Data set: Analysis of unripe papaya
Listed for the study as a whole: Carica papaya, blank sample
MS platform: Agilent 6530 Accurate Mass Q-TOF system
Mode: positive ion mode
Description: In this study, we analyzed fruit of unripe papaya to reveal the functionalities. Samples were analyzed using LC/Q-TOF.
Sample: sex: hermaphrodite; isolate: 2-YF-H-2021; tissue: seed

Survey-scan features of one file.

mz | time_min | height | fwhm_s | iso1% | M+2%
182.968 | 43.39 | 1.9e3 | 8 | - | -
153.033 | 43.41 | 1.2e3 | 3 | - | -
182.968 | 43.53 | 2.3e3 | 16 | - | -
239.964 | 43.53 | 1.6e3 | 16 | - | -
184.980 | 43.56 | 1.6e3 | 1 | - | -
129.022 | 43.56 | 1.2e3 | 20 | - | -
239.127 | 43.60 | 1.6e3 | 5 | - | -
128.023 | 43.63 | 1.5e3 | 36 | - | -
239.125 | 43.64 | 1.7e3 | 6 | - | -
255.937 | 43.75 | 2.0e3 | 23 | - | -
146.979 | 43.75 | 2.1e3 | 60 | - | -
239.966 | 43.76 | 1.3e3 | 3 | - | -
239.965 | 43.79 | 1.5e3 | 3 | - | -
239.127 | 43.81 | 1.6e3 | 7 | - | -
239.964 | 43.87 | 1.2e3 | 6 | - | -
214.912 | 43.89 | 1.7e3 | 39 | - | -
182.972 | 43.90 | 1.6e3 | 4 | - | -
153.032 | 43.93 | 1.4e3 | 21 | - | -
163.072 | 43.94 | 1.5e3 | 2 | - | -
153.947 | 43.95 | 1.8e3 | 44 | - | -
140.957 | 43.96 | 1.3e3 | 8 | - | -
163.075 | 43.98 | 1.2e3 | 1 | - | -
182.971 | 44.00 | 1.9e3 | 11 | - | -
163.073 | 44.01 | 1.9e3 | 9 | - | -
239.964 | 44.01 | 1.2e3 | 9 | - | -
198.938 | 44.04 | 1.9e3 | 27 | - | -
239.126 | 44.04 | 1.2e3 | 10 | - | -
182.975 | 44.15 | 1.8e3 | 4 | - | -
122.963 | 44.21 | 1.6e3 | 26 | - | -
239.127 | 44.26 | 1.3e3 | 9 | - | -
239.964 | 44.27 | 1.4e3 | 13 | - | -
128.024 | 44.28 | 1.3e3 | 4 | - | -
140.955 | 44.29 | 1.4e3 | 9 | - | -
140.956 | 44.33 | 1.3e3 | 5 | - | -
158.002 | 44.33 | 1.2e3 | 6 | - | -
163.074 | 44.37 | 1.2e3 | 13 | - | -
239.966 | 44.38 | 1.3e3 | 4 | - | -
198.940 | 44.40 | 1.8e3 | 3 | - | -
158.000 | 44.43 | 1.4e3 | 3 | - | -
182.971 | 44.44 | 1.9e3 | 6 | - | -
198.937 | 44.44 | 1.7e3 | 2 | - | -
140.954 | 44.46 | 1.6e3 | 12 | - | -
153.033 | 44.48 | 1.2e3 | 15 | - | -
182.973 | 44.51 | 1.9e3 | 3 | - | -
158.003 | 44.52 | 1.3e3 | 4 | - | -
255.937 | 44.52 | 2.6e3 | 45 | - | -
223.986 | 44.56 | 2.7e3 | 13 | - | -
214.912 | 44.58 | 1.5e3 | 12 | - | -
153.947 | 44.63 | 1.5e3 | 19 | - | -
214.915 | 44.64 | 1.6e3 | 3 | - | -
163.073 | 44.66 | 1.2e3 | 13 | - | -
158.968 | 44.70 | 2.6e3 | 43 | - | -
182.973 | 44.75 | 1.9e3 | 7 | - | -
129.023 | 44.76 | 1.3e3 | 1 | - | -
239.964 | 44.80 | 1.2e3 | 22 | - | -
182.969 | 44.81 | 2.3e3 | 5 | - | -
158.967 | 44.89 | 2.7e3 | 9 | - | -
158.966 | 44.93 | 2.9e3 | 2 | - | -
214.914 | 44.95 | 1.2e3 | 2 | - | -
